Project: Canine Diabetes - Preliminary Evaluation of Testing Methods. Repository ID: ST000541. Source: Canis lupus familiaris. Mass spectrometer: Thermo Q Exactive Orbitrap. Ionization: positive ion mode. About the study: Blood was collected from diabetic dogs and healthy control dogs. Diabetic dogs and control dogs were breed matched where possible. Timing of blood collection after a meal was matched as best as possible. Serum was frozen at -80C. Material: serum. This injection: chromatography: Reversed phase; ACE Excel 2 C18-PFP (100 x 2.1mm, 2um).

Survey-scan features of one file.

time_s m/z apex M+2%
526 142.1224 3.0e5 -
526 153.0907 1.9e5 -
526 130.5619 3.3e5 -
526 130.0860 2.1e5 -
526 144.0384 1.8e5 -
526 208.0962 1.1e6 -
526 83.5168 2.4e5 -
526 164.5516 2.1e5 -
526 142.5716 2.0e5 -
527 316.2109 2.4e5 -
527 74.0600 4.2e5 -
527 83.5168 2.1e5 -
527 90.5067 2.1e5 -
528 82.0220 5.9e5 -
528 282.0099 4.5e5 6
528 323.0362 3.0e5 -
529 79.0178 3.3e5 -
529 83.5168 2.1e5 -
529 89.5066 1.3e6 -
529 82.0221 5.7e5 -
529 74.0600 4.4e5 -
529 329.1560 4.3e5 -
529 90.5067 2.1e5 -
530 83.5168 2.1e5 -
530 89.5066 1.3e6 -
530 82.0221 6.3e5 -
530 228.1124 3.0e5 -
531 102.0061 2.8e5 -
531 251.1247 1.9e5 -
532 179.0632 2.6e5 -
532 90.5067 2.3e5 -
532 83.5168 2.2e5 -
532 130.0648 2.5e5 -
532 177.0492 5.2e5 -
532 156.5361 3.1e5 -
533 79.0178 3.3e5 -
533 245.1376 2.5e5 -
533 283.0067 2.1e5 107
534 218.1203 5.4e5 -
535 89.5066 1.5e6 -
535 95.0443 2.4e5 -
535 217.1065 5.3e5 -
535 90.5067 2.2e5 -
535 271.1144 4.6e5 -
536 82.0220 7.2e5 -
536 363.2365 1.9e5 -
536 79.0178 3.0e5 -
536 253.1766 2.5e5 -
536 89.5066 1.3e6 -
537 88.0756 2.5e5 -
537 90.5067 2.4e5 -
537 331.2080 2.8e5 -
537 309.2262 2.5e5 -
537 365.1196 1.9e5 -
538 129.1272 2.2e5 -
538 153.0543 4.3e5 -
538 260.1848 2.3e5 -
538 82.0221 6.7e5 -
538 79.0178 3.0e5 -
538 83.5168 2.4e5 -
538 89.5066 1.4e6 -
538 88.0756 2.6e5 -
539 244.1073 2.0e5 -
540 90.5066 2.3e5 -
540 363.2366 2.6e5 -
540 345.2262 3.3e5 -
541 221.6086 4.4e5 -
541 95.0437 2.7e5 -
541 207.1586 4.6e5 -
541 224.1849 2.4e5 -
541 102.0064 3.3e5 -
541 229.1405 3.1e5 -
541 83.5168 2.3e5 -
541 82.0221 6.3e5 -
542 154.9899 5.0e5 -
542 139.0176 8.0e5 -
542 90.5067 2.0e5 -
542 74.0600 4.4e5 -
542 329.1559 2.6e5 -
543 111.5367 5.1e5 -
543 84.0637 3.0e5 -
544 89.5066 1.4e6 -
544 79.0178 2.7e5 -
544 90.5067 2.4e5 -
544 202.1221 5.1e5 -
545 212.0911 2.4e5 -
545 82.0221 6.2e5 -
545 79.0177 2.4e5 -
546 89.5066 1.3e6 -
546 83.5168 2.6e5 -
547 208.0388 6.6e5 -
547 79.0178 2.6e5 -
547 82.0221 6.1e5 -
548 89.5066 1.3e6 -
548 82.5371 3.7e5 -
548 88.0756 2.8e5 -
548 95.0438 2.5e5 -
548 79.0178 2.4e5 -
548 329.1562 2.5e5 -
549 83.5168 2.2e5 -
549 92.5223 4.2e5 -
549 233.0913 3.8e5 -
550 89.5066 1.3e6 -
550 82.0221 6.3e5 -
550 79.0178 2.6e5 -
550 90.5067 2.3e5 -
550 177.1269 2.4e5 -
550 83.5168 2.2e5 -
551 188.0702 3.4e5 -
551 102.0057 2.8e5 -
551 186.0183 1.8e5 -
551 199.1304 1.9e5 -
551 90.5067 2.8e5 -
551 83.5168 2.3e5 -
551 89.5066 1.3e6 -
551 247.1069 9.6e5 4
552 79.0177 2.5e5 -
552 202.1433 1.9e5 -
553 89.5066 1.3e6 -
553 175.5726 3.9e5 -
553 171.1011 5.6e5 -
553 189.1117 3.5e5 -
554 206.0806 6.2e5 -
554 163.5439 3.0e5 -
554 82.0221 6.3e5 -
554 106.0287 2.0e5 -
555 89.5066 1.4e6 -
555 99.0138 2.7e5 -
555 79.0178 2.6e5 -
555 82.5371 3.8e5 -
555 74.0600 5.0e5 -
555 83.5168 2.5e5 -
555 89.5066 1.4e6 -
556 90.5067 2.7e5 -
556 95.0438 2.5e5 -
556 79.0178 2.4e5 -
557 83.5168 2.2e5 -
557 279.1195 2.7e5 -
558 168.0157 3.4e5 -
558 79.0178 2.5e5 -
558 90.5067 2.8e5 -
559 88.0756 2.4e5 -
559 183.0777 1.1e6 -
560 89.5066 1.4e6 -
560 101.0599 1.2e6 -
561 102.5322 6.9e5 -
561 156.0671 3.3e5 -
561 73.0647 2.1e5 -
561 208.1538 8.6e5 -
561 170.5533 5.7e5 -
561 131.1064 5.0e5 -
561 236.1849 2.4e5 -
561 84.0637 3.4e5 -
561 220.1359 1.2e6 4
561 90.5067 2.8e5 -
561 79.0178 2.7e5 -
561 203.1093 2.0e5 -
561 82.0221 6.4e5 -
562 102.0061 3.2e5 -
562 83.5168 2.4e5 -
563 88.0756 2.5e5 -
563 200.1275 2.8e5 -
563 251.1610 2.3e5 -
564 90.5066 2.7e5 -
564 79.0178 2.6e5 -
564 102.0610 3.3e5 -
564 94.5456 2.6e5 -
565 82.0221 6.1e5 -
565 83.5168 2.3e5 -
566 95.0438 2.9e5 -
566 79.0178 2.5e5 -
566 267.1196 2.3e5 -
566 82.0221 6.6e5 -
567 216.1589 3.1e5 -
567 90.5067 2.9e5 -
568 345.2261 4.0e5 -
568 212.6034 2.1e5 -
568 239.1247 2.6e5 -
569 82.5370 3.8e5 -
570 82.0221 6.8e5 -
570 102.0065 2.9e5 -
570 89.5066 1.4e6 -
570 90.5067 2.9e5 -
570 327.2155 3.0e5 -
571 95.0437 2.5e5 -
571 90.5067 2.9e5 -
571 89.5066 1.4e6 -
572 82.5371 3.5e5 -
572 83.5168 2.5e5 -
572 73.5316 1.7e5 -
572 82.0221 6.5e5 -
572 218.2109 3.1e5 -
572 95.0438 2.5e5 -
572 79.0178 2.4e5 -
573 194.0806 2.5e5 -
574 90.5067 3.1e5 -
574 95.0437 2.5e5 -
574 83.5168 2.4e5 -
574 82.5371 3.4e5 -
575 214.0856 2.5e5 -
